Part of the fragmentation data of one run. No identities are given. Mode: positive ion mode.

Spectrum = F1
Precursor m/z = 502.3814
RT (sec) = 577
  Ion m/z Abundance
===================
 155.0969        10
 185.8836        13
 225.1174         9
 310.9740         9
 315.1700        12
 337.2131        13
 410.2089        11
 442.3753         8
 453.2729        10
 456.8075        14
 475.3025        13
 485.3215         9
 500.1312         9
 500.2590        10
 500.2998        68
 500.7791         8
 500.8135        13
 502.3846       100
END

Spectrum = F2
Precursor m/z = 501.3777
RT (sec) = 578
  Ion m/z Abundance
===================
  87.0391         4
 121.0658         5
 133.0805         8
 166.0845         5
 207.1408         5
 213.1089         6
 281.0958         6
 298.1784         9
 313.2767         5
 338.1946         5
 365.1497         5
 438.8275         6
 466.7551         9
 475.2542         6
 482.2672         4
 487.2791         6
 499.1184         5
 501.3802       100
END

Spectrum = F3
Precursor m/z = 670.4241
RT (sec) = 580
  Ion m/z Abundance
===================
  89.0548         6
 134.0851         3
 155.0699         4
 199.0990         6
 262.0983         3
 273.1258         2
 278.1993         2
 331.1689         4
 375.2012         5
 391.1913         4
 419.2355         4
 435.2234         5
 592.7650         2
 597.3238         5
 662.9365         2
 665.0471         2
 667.9272         3
 670.4259       100
END

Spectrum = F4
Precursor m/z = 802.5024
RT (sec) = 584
  Ion m/z Abundance
===================
 171.0657         6
 227.1234         4
 234.1961         4
 280.9781         5
 309.1931         6
 315.1687         4
 331.1759         7
 347.1805         4
 353.2028         4
 529.4026         4
 551.3064         4
 567.2897         5
 648.0497         5
 798.5545        23
 799.5677         7
 799.6194         5
 800.9150         5
 802.5017       100
END

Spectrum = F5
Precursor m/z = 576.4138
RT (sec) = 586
  Ion m/z Abundance
===================
  89.0553         9
 121.0615         5
 133.0834        12
 147.0787         3
 165.0903         7
 177.1149         7
 209.1161         2
 233.1919        13
 234.1962         3
 259.2084         2
 277.2174        11
 447.2626         8
 448.2712         2
 559.3870        38
 560.3486         3
 560.3856         9
 560.4308         3
 576.4148       100
END

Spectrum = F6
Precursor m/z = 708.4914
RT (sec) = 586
  Ion m/z Abundance
===================
  87.0378         4
  89.0561         9
 121.0592         3
 131.0658         2
 133.0831        13
 147.0782         4
 165.0899         4
 175.0948         3
 177.1117         5
 233.1906        18
 259.2076         2
 277.2195        14
 419.2171         3
 579.3433         2
 691.4647        17
 692.4693        13
 693.4716         6
 708.4957       100
END

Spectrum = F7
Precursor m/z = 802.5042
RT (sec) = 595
  Ion m/z Abundance
===================
 128.9539         3
 197.9953         3
 215.0735         3
 232.0920         4
 246.1078         4
 331.1836         5
 347.1581         3
 435.0889         3
 463.2514         3
 479.2085         3
 479.2448         3
 730.4155         4
 781.5185         3
 798.5549        11
 799.5478         7
 800.0845         3
 800.5626         4
 802.5012       100
END

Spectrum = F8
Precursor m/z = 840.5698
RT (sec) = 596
  Ion m/z Abundance
===================
  87.0412         8
  89.0554        15
 107.0661         5
 121.0617         6
 133.0863        15
 150.0977         6
 165.0935         7
 177.1254        10
 233.1917        16
 243.1252         5
 275.2424         6
 277.2286         8
 279.1622         8
 303.2511         5
 335.2224         5
 788.4854         5
 823.5394        12
 840.5670       100
END

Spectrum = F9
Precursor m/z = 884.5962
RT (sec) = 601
  Ion m/z Abundance
===================
  89.0565        33
 121.0577        15
 177.1089        17
 233.1861        36
 259.2061        20
 271.1491        16
 277.2159        60
 320.9961        18
 381.2593        17
 419.2194        21
 631.1913        15
 655.8820        18
 668.5685        19
 775.8850        16
 810.0314        16
 867.5526        86
 868.3826        16
 884.5981       100
END

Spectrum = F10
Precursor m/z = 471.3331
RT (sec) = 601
  Ion m/z Abundance
===================
  89.0527        24
 121.0487        17
 121.0616        17
 133.0860        37
 165.0909        15
 177.1087        33
 183.0325        19
 199.1246        27
 221.1362        24
 271.1499        20
 294.9512        15
 321.2369        15
 345.7468        15
 359.2048        57
 408.7503        31
 464.8216        18
 465.3156        30
 471.3358       100
END

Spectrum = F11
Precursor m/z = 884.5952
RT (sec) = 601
  Ion m/z Abundance
===================
  87.0417         9
 131.0713         5
 133.0867        10
 177.1333         6
 233.1855        19
 233.2173         8
 255.1613         5
 277.2192        10
 279.1549         8
 391.2133         5
 393.8955         5
 441.2664         5
 483.2463         5
 498.8566         5
 609.0677         5
 725.1498         5
 867.5668        11
 884.5958       100
END

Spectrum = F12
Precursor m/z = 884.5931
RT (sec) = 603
  Ion m/z Abundance
===================
  87.0403         5
  89.0534         5
 133.0838         9
 165.0880         4
 175.0986         5
 177.1078         5
 191.1034         9
 233.1880         9
 259.0508         5
 277.2173        11
 278.2208         4
 309.1887         5
 410.1732         4
 683.9417         5
 867.5793        10
 868.5662         5
 868.5999         4
 884.5898       100
END

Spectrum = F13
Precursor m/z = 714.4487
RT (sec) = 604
  Ion m/z Abundance
===================
 131.0414         2
 168.0890         3
 171.0588         5
 221.1367         2
 232.0923         2
 234.1913         3
 271.1486         5
 301.1733         3
 348.1805         3
 373.1154         3
 375.2005         5
 391.1927         3
 419.2224         2
 508.2876         2
 641.3627         5
 707.5900         2
 711.5053         5
 714.4468       100
END

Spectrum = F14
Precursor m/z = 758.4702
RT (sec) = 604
  Ion m/z Abundance
===================
 101.0935         2
 133.0855         8
 155.0607         4
 171.0646         3
 199.0841         3
 213.0757         3
 215.0878         6
 233.2181         3
 234.1906         3
 319.1588         3
 323.9286         4
 355.2804         3
 359.2152         3
 463.2490         3
 645.3523         4
 754.4935         4
 755.5400         5
 758.4749       100
END

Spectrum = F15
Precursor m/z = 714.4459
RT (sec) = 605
  Ion m/z Abundance
===================
 118.9663         2
 127.0439         2
 183.1024         3
 229.1071         2
 242.8777         2
 243.1220         2
 271.1477         3
 278.2383         2
 331.1678         2
 391.1955         4
 478.2873         2
 641.3541         3
 693.4736         4
 694.4781         2
 710.4991         6
 711.4971         7
 712.4680         5
 714.4487       100
END

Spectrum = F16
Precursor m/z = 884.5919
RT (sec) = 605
  Ion m/z Abundance
===================
  89.0571        24
  91.0733         7
  96.8929         5
 117.0900         6
 121.0654         5
 133.0848        13
 166.0910         5
 177.1154         8
 221.1505         5
 233.1884        14
 243.1254         5
 275.2369         5
 277.2256         5
 315.1974         5
 637.4490         4
 867.5662        11
 868.5646         5
 884.5949       100
END

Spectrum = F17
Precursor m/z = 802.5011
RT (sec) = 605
  Ion m/z Abundance
===================
 186.0814         4
 208.9331         5
 233.1920         7
 246.1059         4
 279.2480         4
 456.7706         4
 463.2588         4
 472.8842         4
 479.2549         7
 508.2922         4
 523.2905         5
 567.3065         8
 579.7202         5
 781.5129        11
 798.5411        18
 799.4590         5
 799.5514         6
 802.5002       100
END

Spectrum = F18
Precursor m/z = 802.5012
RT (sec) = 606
  Ion m/z Abundance
===================
 133.0803         5
 177.1073         5
 233.2002         4
 257.1214         4
 259.2712         7
 279.1714         4
 283.0699         4
 331.1606         5
 375.1963         6
 436.2251         4
 595.3365         4
 746.8845         4
 782.5385         5
 796.1071         6
 798.5494        11
 799.5433        13
 800.4481         4
 802.5006       100
END

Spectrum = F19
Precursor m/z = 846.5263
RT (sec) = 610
  Ion m/z Abundance
===================
 127.0351         4
 199.0914         7
 271.1517         5
 273.1415         4
 287.1427         4
 303.1514         5
 313.2632         8
 375.2008         4
 436.2288         4
 445.2130         4
 502.9561         5
 611.3228         4
 758.4467         4
 765.1017         4
 807.9888         9
 842.5656        13
 843.5786         7
 846.5283       100
END

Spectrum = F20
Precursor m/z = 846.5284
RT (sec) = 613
  Ion m/z Abundance
===================
 127.0338         5
 133.0817         4
 243.1236         4
 245.9347         4
 246.1055         4
 284.9115         4
 287.1782         4
 347.1754         6
 354.8865         4
 441.7601         4
 471.2799         4
 533.1949         5
 689.8473         5
 727.4305         6
 807.9900         5
 842.5587        12
 843.5828         8
 846.5278       100
END

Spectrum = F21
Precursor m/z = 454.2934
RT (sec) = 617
  Ion m/z Abundance
===================
  89.0542        43
 113.1280        39
 133.0868        64
 144.0738        51
 160.0007        39
 175.0974        49
 222.1390        43
 225.1065        51
 232.1523        39
 326.2078        51
 387.2162        45
 389.2061        43
 431.2501        57
 443.2985        39
 450.6517        39
 451.2305        46
 451.2854        58
 452.2957       100
END

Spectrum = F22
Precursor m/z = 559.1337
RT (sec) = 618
  Ion m/z Abundance
===================
 223.0629         9
 224.0651         6
 225.0543        13
 226.0535         6
 227.0434         9
 285.0131         5
 287.0078         6
 299.0648         9
 300.0700         5
 301.0596        12
 356.0742         6
 357.0699        11
 358.0681         4
 371.1018         7
 372.1043         9
 373.0989        18
 374.1023         7
 559.1337       100
END

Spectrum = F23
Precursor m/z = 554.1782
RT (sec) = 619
  Ion m/z Abundance
===================
 223.0643        81
 224.0648        15
 225.0435        73
 226.0426        14
 266.9986         7
 281.0506        11
 285.0091        41
 286.0125         7
 297.0854        15
 299.0626        62
 300.0633        17
 301.0625        12
 355.0707        50
 356.0720        26
 357.0677        12
 371.1032       100
 372.1028        40
 373.0990        16
END

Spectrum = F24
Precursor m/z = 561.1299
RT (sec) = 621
  Ion m/z Abundance
===================
  89.0542         9
 133.0840        43
 149.0649         6
 165.0910         6
 177.1123        11
 209.1194         7
 221.1399         7
 233.1857        19
 277.2197        16
 278.2247        11
 310.2988         6
 315.1893         7
 321.2505         8
 437.2490         7
 447.2651        15
 559.1328       100
 559.3904        22
 561.1354        50
END

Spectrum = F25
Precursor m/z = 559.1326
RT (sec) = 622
  Ion m/z Abundance
===================
  89.0534        15
 177.1054         7
 177.1221         7
 211.1302         6
 223.0609         6
 225.0418         6
 227.0300         7
 233.1880         8
 277.2191        19
 285.0235         6
 301.0569         8
 357.0703         8
 371.1038         7
 372.1002        12
 373.1024        20
 447.2611        15
 552.8759         7
 559.1322       100
END

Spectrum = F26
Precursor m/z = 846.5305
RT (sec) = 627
  Ion m/z Abundance
===================
 127.0383         4
 229.1093         4
 245.0992         6
 355.0897         4
 356.1097         5
 436.2203         4
 438.2271         4
 480.2260         4
 507.2729         7
 567.3088         4
 595.3333         4
 685.3627         4
 713.4491         6
 773.4296         5
 824.5164         5
 842.5666        11
 844.5758         5
 846.5309       100
END

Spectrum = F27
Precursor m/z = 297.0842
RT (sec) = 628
  Ion m/z Abundance
===================
 171.1184         9
 194.9986         7
 207.0302        24
 209.0079         6
 225.0407        82
 227.0166        28
 229.0082        12
 248.9880        35
 257.2487        11
 265.0200        24
 266.9981        69
 267.9924        11
 268.9953        21
 281.0561        27
 283.0293       100
 284.0331        17
 293.3055         7
 297.0835         9
END

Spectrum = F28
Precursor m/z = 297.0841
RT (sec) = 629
  Ion m/z Abundance
===================
 157.1004         9
 207.0308        13
 211.0041        14
 225.0422        48
 226.0426        19
 265.0231        11
 266.0209        11
 266.0424        10
 266.9997        48
 267.9991        12
 281.0564        19
 281.3467        10
 282.0482        21
 282.7906        11
 283.0310       100
 284.0289        24
 285.0126        16
 297.0873        27
END

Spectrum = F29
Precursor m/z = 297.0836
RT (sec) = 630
  Ion m/z Abundance
===================
  89.0581        13
 191.0060        13
 207.0587        16
 209.0076        20
 218.8585        20
 223.0318        13
 225.0462       100
 227.0211        20
 260.0335        16
 266.9992        51
 267.0192        43
 268.9868        25
 281.0015        16
 281.0548        50
 283.0363        53
 284.0304        39
 285.0323        15
 297.0842        30
END

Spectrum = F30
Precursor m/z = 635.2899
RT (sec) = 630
  Ion m/z Abundance
===================
  97.0995         5
 191.0914         5
 432.1826         5
 446.2106         8
 447.2172         5
 448.2142         5
 474.2048         7
 475.2282         6
 487.1812         6
 488.2181         9
 491.2113         6
 509.7290         5
 547.2642         7
 575.2720        23
 576.2682         7
 577.2628         5
 607.2988         9
 635.2850       100
END

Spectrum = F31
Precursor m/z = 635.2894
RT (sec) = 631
  Ion m/z Abundance
===================
 175.1330         6
 221.1075         6
 240.8636         6
 431.1082         7
 432.1955         9
 447.2210        10
 474.2067         8
 475.2195        11
 491.2268         8
 519.2367         7
 547.2548        10
 548.2713         8
 549.2711         8
 575.2606        24
 576.2805        17
 607.2867         6
 627.9841         7
 635.2870       100
END

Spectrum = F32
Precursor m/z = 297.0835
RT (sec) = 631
  Ion m/z Abundance
===================
 148.9841        21
 149.0603        25
 179.1381        37
 207.0598        24
 209.0075        46
 210.8735        29
 225.0515        31
 236.1387        29
 241.1209        40
 248.0452        28
 264.9831        21
 265.0191        25
 266.9651        26
 268.9900        29
 278.0238        35
 281.0529        88
 283.0344       100
 297.0837        26
END

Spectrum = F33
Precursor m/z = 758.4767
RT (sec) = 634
  Ion m/z Abundance
===================
 171.0676         2
 197.1254         2
 199.1026         3
 215.0889         3
 259.1168         3
 271.1536         3
 277.2065         2
 287.1574         2
 507.2852         4
 658.2797         2
 658.3301         3
 671.3403         2
 685.3807         6
 688.2587         2
 737.4979         4
 755.5268         6
 756.5258         4
 758.4747       100
END

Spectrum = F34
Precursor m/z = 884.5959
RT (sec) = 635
  Ion m/z Abundance
===================
 133.0262         8
 165.1163         9
 177.1276        11
 185.0441         7
 210.9819         7
 221.1422        12
 233.1902        20
 299.1932         9
 313.2856        10
 551.2997        10
 605.4687         9
 653.6826        10
 713.4622         9
 748.4514         8
 817.2094         9
 867.5970        18
 868.5903         8
 884.5932       100
END

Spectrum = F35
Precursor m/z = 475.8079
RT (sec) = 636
  Ion m/z Abundance
===================
  89.0552       100
 121.0572        20
 133.0849        46
 163.1102        52
 177.1063        22
 233.1897        30
 248.1361        23
 256.8167        21
 277.2261        27
 411.7345        42
 412.7361        27
 459.2841        27
 463.2694        25
 464.8379        22
 467.2899        40
 467.7976        30
 473.1684        23
 473.8237        24
END

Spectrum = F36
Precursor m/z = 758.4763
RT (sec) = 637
  Ion m/z Abundance
===================
  89.0572         3
 122.0634         3
 148.0816         3
 155.0671         4
 177.1287         3
 234.1944         4
 287.1467         3
 375.1900         3
 391.1944         5
 419.2284         5
 523.2787         4
 658.2761         4
 691.4702         3
 737.4819         3
 754.5168        10
 755.4855         3
 755.5244         3
 758.4741       100
END

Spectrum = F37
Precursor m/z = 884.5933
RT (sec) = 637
  Ion m/z Abundance
===================
  89.0528        19
 119.0190         8
 147.0801        11
 177.1144        22
 233.1408         9
 233.1865        19
 247.1672         7
 265.1753         8
 277.2170        15
 278.2155         9
 309.1954         9
 321.2512        13
 461.2997         8
 627.4628         8
 767.9611         8
 867.5549        13
 868.5790         9
 884.5975       100
END

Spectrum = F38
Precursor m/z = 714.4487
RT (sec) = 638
  Ion m/z Abundance
===================
 127.0310         3
 147.0734         2
 243.1202         5
 277.2268         2
 282.0680         2
 306.1484         2
 331.1793         2
 332.1783         3
 391.1872         5
 463.2556         5
 479.2502         3
 623.2651         4
 655.7778         2
 694.4663         2
 710.5021         4
 711.4293         2
 711.9454         2
 714.4501       100
END

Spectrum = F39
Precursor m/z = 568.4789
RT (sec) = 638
  Ion m/z Abundance
===================
  85.0950        13
  86.1000        13
  89.0554        36
 133.0869        24
 167.1785        11
 222.1419         9
 283.1779        10
 313.3010         9
 327.2061        17
 328.2074         9
 371.2270        11
 400.8544        11
 551.4588        94
 552.4428        30
 553.4650        20
 566.3381        22
 566.8435        19
 568.4865       100
END

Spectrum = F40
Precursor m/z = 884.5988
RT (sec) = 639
  Ion m/z Abundance
===================
  87.0424         8
  89.0577        26
 121.0592         9
 128.9504        11
 147.0796        14
 149.0953         9
 165.0893         8
 177.1093         9
 233.1877        39
 234.1987        11
 277.2150        29
 463.2706         9
 713.4294         8
 757.4879         9
 813.5092         8
 867.5773        10
 868.5851        10
 884.5967       100
END

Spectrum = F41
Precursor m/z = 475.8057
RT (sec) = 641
  Ion m/z Abundance
===================
  89.0558        89
 113.1285        45
 121.0579        48
 133.0819       100
 147.0785        59
 177.1089        69
 219.1171        46
 243.1541        56
 282.1876        97
 326.2088        72
 348.2221        55
 408.7529        59
 409.7679        48
 411.2288        46
 459.2731        46
 464.8300        49
 465.2871        45
 467.7987        90
END

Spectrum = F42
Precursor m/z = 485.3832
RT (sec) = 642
  Ion m/z Abundance
===================
  89.0537        13
 133.0842        37
 147.0807         9
 163.1108         5
 165.0864        12
 177.1112        14
 217.1716         5
 233.1942        20
 235.1494         4
 253.1529         4
 277.2187        10
 321.2540         5
 322.1469         5
 359.2074        44
 360.2083         9
 471.3305        78
 472.3333        18
 485.3871       100
END

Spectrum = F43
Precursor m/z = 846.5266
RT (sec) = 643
  Ion m/z Abundance
===================
 127.0321         3
 134.0891         6
 199.1010         4
 227.1235         4
 243.1042         4
 271.1543         5
 287.1451         4
 336.8354         4
 406.7886         4
 465.2784         4
 523.2224         4
 523.2834         5
 539.2926         7
 713.4409         4
 825.5596         4
 842.5734        18
 843.5477         9
 846.5314       100
END

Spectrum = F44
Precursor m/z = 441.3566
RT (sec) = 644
  Ion m/z Abundance
===================
  89.0554        10
 121.0614        20
 133.0894         9
 159.0783         4
 165.0962         6
 227.1281         4
 233.1883        10
 243.1541         5
 255.9813         6
 277.2174        12
 315.1837        33
 316.1951         9
 332.2287         6
 363.1920         5
 427.3084        45
 427.3465        13
 428.3127        21
 441.3621       100
END

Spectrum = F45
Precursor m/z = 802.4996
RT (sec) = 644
  Ion m/z Abundance
===================
  89.0464         5
 193.1597         5
 202.0810         5
 227.1293         6
 245.1120         3
 277.2151         3
 463.2543         5
 479.2622         3
 523.2668         5
 551.3016         4
 567.3051         3
 596.3179         4
 798.5511        11
 798.8007         3
 799.5102         3
 799.5615         6
 800.5350         7
 802.4987       100
END

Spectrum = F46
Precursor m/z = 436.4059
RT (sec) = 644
  Ion m/z Abundance
===================
  89.0558        25
 117.0888        10
 133.0853        20
 134.0928        13
 161.1245         9
 165.0886         9
 199.1223         8
 219.1218        10
 227.8849        11
 252.8764         8
 284.8981        12
 345.6955         8
 398.2864        10
 419.3751       100
 420.3795        11
 421.3830         7
 434.2576        66
 434.7570        38
END

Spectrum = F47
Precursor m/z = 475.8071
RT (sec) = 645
  Ion m/z Abundance
===================
 133.0859       100
 150.0642        50
 153.0812        49
 155.0970        61
 177.1246        43
 205.1582        51
 233.1916        79
 243.1208        41
 264.2109        44
 277.2136        49
 304.1849        43
 333.7302        43
 367.7556        57
 408.7458        90
 411.2256        66
 437.2281        44
 459.2733       100
 473.3294        41
END

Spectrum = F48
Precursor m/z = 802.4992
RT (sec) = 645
  Ion m/z Abundance
===================
  85.0649         4
 121.0633         4
 135.0812         4
 169.0776         4
 177.1025         8
 229.0887         4
 246.1057         5
 257.1366         6
 277.2207         4
 391.2122         6
 479.2430         4
 551.2988         6
 567.2980         6
 702.3277         4
 744.3882         5
 798.5467         9
 799.5504         7
 802.5033       100
END

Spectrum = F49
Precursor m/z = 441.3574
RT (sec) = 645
  Ion m/z Abundance
===================
  89.0519        12
 120.0541         6
 121.0595        10
 133.0817        12
 165.0896        12
 193.0048         4
 198.1282         5
 209.1158         5
 238.9061         5
 277.2173         7
 315.1364         7
 315.1816        72
 316.1821        12
 321.2393         6
 427.3051        89
 437.2717         5
 439.2408         6
 441.3587       100
END

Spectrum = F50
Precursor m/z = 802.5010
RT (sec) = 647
  Ion m/z Abundance
===================
  87.0417         5
  89.0577         3
 155.0683         3
 171.0585         3
 184.0705         5
 184.0993         4
 215.0909         3
 271.1546         4
 275.1849         3
 277.2131         4
 299.0547         4
 479.2531         4
 551.3096         4
 606.4935         4
 689.3730         4
 798.5353        17
 799.5536         5
 802.5060       100
END

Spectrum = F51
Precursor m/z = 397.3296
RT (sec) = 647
  Ion m/z Abundance
===================
  89.0534         8
 138.1284         9
 147.0821        11
 165.0752         9
 182.1413         8
 187.0555         8
 193.1210        11
 227.0622         7
 271.1523       100
 272.1315         7
 272.1563         9
 285.0147        10
 333.9513         9
 342.3232         8
 383.2853        30
 392.7552         7
 395.7105        13
 397.3334        79
END

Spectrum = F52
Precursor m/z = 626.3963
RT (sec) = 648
  Ion m/z Abundance
===================
  89.0555         2
 127.0330         2
 171.0605         2
 199.0942         7
 215.1010         3
 243.1173         2
 259.1126         3
 259.9516         2
 271.1504         2
 424.1588         2
 553.2978         4
 623.4510         2
 626.3962       100
END

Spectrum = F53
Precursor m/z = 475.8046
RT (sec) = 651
  Ion m/z Abundance
===================
  89.0566       100
  90.0588        60
 133.0820        57
 165.0944        51
 177.1087        90
 277.2182        39
 298.1727        39
 324.2319        44
 409.7519        42
 411.2325        49
 411.7292        74
 420.2208        40
 457.3170        42
 459.2783        75
 460.2831        44
 467.2899        66
 467.7968        71
 473.3313        60
END

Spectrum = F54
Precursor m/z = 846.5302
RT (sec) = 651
  Ion m/z Abundance
===================
 127.9989         4
 139.0700         4
 199.0923         8
 233.1911         4
 287.1474         7
 331.1757         5
 384.9566         4
 507.2796         4
 523.2770        10
 595.3367         4
 611.4485         5
 713.4453         6
 779.1039         4
 825.5886         4
 842.4146         4
 842.5667        13
 843.5819        14
 846.5238       100
END

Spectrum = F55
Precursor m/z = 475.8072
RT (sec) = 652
  Ion m/z Abundance
===================
  89.0532        95
 133.0824        65
 209.1217        90
 210.1165        50
 264.1982        48
 276.1250        47
 276.1607        61
 277.2118        72
 278.2201        57
 282.1758        39
 295.0914        55
 348.1872        38
 371.2240        40
 409.7768        47
 411.7313        77
 459.2974        74
 467.2914        72
 467.7903       100
END

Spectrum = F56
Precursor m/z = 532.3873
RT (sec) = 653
  Ion m/z Abundance
===================
  89.0544        13
 121.0613        16
 133.0823        18
 165.0923         9
 177.1121         7
 191.1072         3
 209.1170         4
 233.1903        10
 277.2177        10
 278.2219         3
 321.2474         3
 403.2339        15
 404.2428         5
 515.3586        67
 516.3604        18
 532.3885       100
END

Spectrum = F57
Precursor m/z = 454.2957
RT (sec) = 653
  Ion m/z Abundance
===================
  89.0550        39
 121.0307        29
 121.0584        82
 133.0848        30
 162.0193        30
 164.1104        29
 166.0860        26
 176.1380        29
 221.1416        29
 233.1880        52
 355.0746        40
 383.2628        29
 389.2296        49
 393.7135        26
 419.1249        33
 451.2097        26
 451.2951       100
 452.2993        53
END

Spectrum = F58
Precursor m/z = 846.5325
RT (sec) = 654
  Ion m/z Abundance
===================
 121.0640        11
 170.1044         6
 175.0910         5
 215.0767         8
 243.1045         5
 243.1315         6
 296.8345         6
 311.2113         5
 331.1713        11
 493.3054         5
 611.3250         8
 801.8809         9
 807.9952        10
 842.5635        13
 842.6221         6
 843.5411         5
 843.5804        11
 846.5289       100
END

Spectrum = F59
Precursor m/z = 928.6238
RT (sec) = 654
  Ion m/z Abundance
===================
 165.0939        11
 217.1787        14
 262.1071        12
 271.0107        10
 276.2457        17
 277.2209        10
 327.2906        14
 355.2072        17
 395.1642        13
 509.7932        12
 569.6389        16
 603.1853        13
 694.5295        17
 757.4751        23
 806.3668        13
 862.4691        12
 926.0037        13
 928.6234       100
END

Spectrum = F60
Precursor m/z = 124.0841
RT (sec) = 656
  Ion m/z Abundance
===================
 123.0757        10
 124.0624         6
 124.0830       100
END

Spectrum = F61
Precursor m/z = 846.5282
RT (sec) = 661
  Ion m/z Abundance
===================
  89.0564         8
  92.0406         5
 179.1157         3
 218.0819         3
 233.1870         6
 247.8899         3
 294.8836         3
 301.1653         4
 309.2351         3
 347.1680         5
 507.2776         4
 598.9646         3
 611.3193         5
 797.5155         3
 842.5800        10
 843.4570         3
 843.5834         8
 846.5310       100
END

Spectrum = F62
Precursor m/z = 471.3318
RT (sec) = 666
  Ion m/z Abundance
===================
  89.0538        36
 102.0627        24
 133.0835        66
 134.0855        20
 136.0784        26
 165.0850        20
 166.0833        17
 199.1306        23
 209.1179        16
 221.1367        22
 304.1878        16
 315.1745        22
 337.2317        25
 356.0831        17
 359.2071       100
 360.2035        23
 409.2557        16
 433.2493        19
END

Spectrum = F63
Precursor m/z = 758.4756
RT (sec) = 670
  Ion m/z Abundance
===================
 132.0123         2
 171.0620         3
 175.0823         2
 177.1098         3
 199.0942         4
 227.1242         2
 234.1986         3
 243.1125         3
 259.1248         3
 271.1493         4
 277.2115         3
 287.1461         3
 332.1894         3
 419.2229         7
 435.2223         2
 754.5191         6
 755.5411         6
 758.4758       100
END

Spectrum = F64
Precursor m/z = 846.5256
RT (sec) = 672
  Ion m/z Abundance
===================
 113.0568         4
 177.1091         4
 187.0754         3
 214.1155         4
 262.1085         4
 290.1264         4
 357.2761         3
 365.1660         3
 419.2208         8
 498.2913         4
 642.8937         3
 713.4540         4
 714.4449         4
 773.4790         4
 842.5738        21
 843.5853         6
 844.6082         6
 846.5275       100
END

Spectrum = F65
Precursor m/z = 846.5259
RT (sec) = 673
  Ion m/z Abundance
===================
 199.1000         3
 243.1248         5
 316.1783         3
 331.1784         7
 419.2182         5
 479.2452         5
 507.2814         4
 589.6478         3
 595.3290         7
 611.3368         6
 734.4733         4
 773.4229         5
 807.9991         4
 825.5526         5
 842.5687        12
 843.5705        13
 844.7982         4
 846.5282       100
END

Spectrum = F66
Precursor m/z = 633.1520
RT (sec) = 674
  Ion m/z Abundance
===================
 223.0608        14
 224.0645        12
 225.0442        27
 226.0447         8
 227.0364         9
 283.0422         7
 285.0182         7
 287.0085         9
 299.0640        14
 300.0670         8
 301.0611         9
 356.0703        10
 357.0683        13
 371.1018         7
 372.1032         8
 373.1014        20
 447.1176         8
 633.1529       100
END

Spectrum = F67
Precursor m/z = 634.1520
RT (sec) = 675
  Ion m/z Abundance
===================
 167.0564         5
 223.0635        13
 224.0674        10
 225.0453        10
 226.0471         6
 227.0383         7
 267.9969         6
 285.0094         8
 287.0040         9
 299.0645        15
 300.0668         6
 302.0550         7
 357.0699        11
 358.0651         8
 372.1017         8
 373.0997        24
 374.1057        12
 634.1517       100
END

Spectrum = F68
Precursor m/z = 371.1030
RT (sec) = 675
  Ion m/z Abundance
===================
  91.0524        10
 168.0577        11
 236.9463         9
 267.0013        25
 268.9745        28
 283.0344        17
 285.0095        44
 285.0444        20
 286.0117        13
 287.0117        19
 288.0172         7
 299.0672        27
 303.0211        10
 305.0193         9
 339.0371         8
 355.0733       100
 356.0722        13
 357.0794        27
END

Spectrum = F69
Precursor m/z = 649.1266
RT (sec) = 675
  Ion m/z Abundance
===================
  89.0570        13
 131.0790         8
 133.0809        27
 177.1096        46
 207.1385         7
 221.1397        14
 233.1860        28
 265.1648        14
 277.2201        35
 318.0958         7
 321.2406        14
 473.2725         7
 535.3182         9
 580.7802         8
 635.3575         8
 645.9149        13
 647.4380        60
 649.1254       100
END

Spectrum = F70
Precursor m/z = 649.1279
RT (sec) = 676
  Ion m/z Abundance
===================
  89.0561        39
 113.1264        15
 121.0648        11
 133.0848        31
 149.0954        19
 165.0904        14
 175.0986        17
 177.1113        36
 221.1379        21
 233.1915        34
 235.1291        17
 277.2195        20
 321.2428        24
 485.2611        13
 603.4036        14
 646.5393        13
 647.4423        88
 649.1254       100
END

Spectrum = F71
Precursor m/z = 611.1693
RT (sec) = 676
  Ion m/z Abundance
===================
 167.0616        13
 223.0652        54
 225.0427        22
 227.0306        31
 268.9686        16
 285.0149        44
 297.0757        12
 299.0621        64
 355.0754       100
 356.0782        34
 357.0627        14
 360.0439        16
 371.1038        63
 372.0973        20
 373.1018        30
 445.1295        13
 609.3542        23
 609.4321        51
END

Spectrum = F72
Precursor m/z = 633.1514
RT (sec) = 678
  Ion m/z Abundance
===================
 121.0241         8
 192.0226         8
 202.0877        10
 223.0667        12
 225.0400        28
 227.0261        10
 233.1943         9
 283.0556         9
 286.0088        14
 299.0603        26
 300.0697        31
 327.1525         8
 357.0680        13
 371.1007        22
 373.1178        13
 434.2426         8
 630.4015         9
 633.1498       100
END

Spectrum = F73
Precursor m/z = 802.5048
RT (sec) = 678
  Ion m/z Abundance
===================
 184.0736         2
 208.1534         2
 243.1200         4
 287.1516         8
 317.9870         2
 375.1965         4
 407.1555         3
 419.2181         3
 463.2387         2
 524.2697         2
 551.3074         2
 668.5920         2
 700.6617         3
 785.8956         2
 798.5526        15
 799.5558         5
 800.6312         2
 802.5016       100
END

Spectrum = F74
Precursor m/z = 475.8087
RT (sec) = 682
  Ion m/z Abundance
===================
  89.0558        71
 121.0632        33
 133.0828        54
 188.1025        30
 221.1408        50
 226.1187        36
 259.1986        34
 277.2210        62
 331.6920        31
 408.7556        42
 411.2345       100
 411.7370        44
 435.2258        34
 459.2808        48
 467.2702        31
 467.7925        74
 473.2341        31
 473.3503        32
END

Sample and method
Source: Citrus sinensis
Mass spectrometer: maXis 4G
Sample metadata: extract: ethanol (100%); material: leaf
Project: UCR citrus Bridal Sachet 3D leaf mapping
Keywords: citrus, orange, HLB, greening, leaf
MassIVE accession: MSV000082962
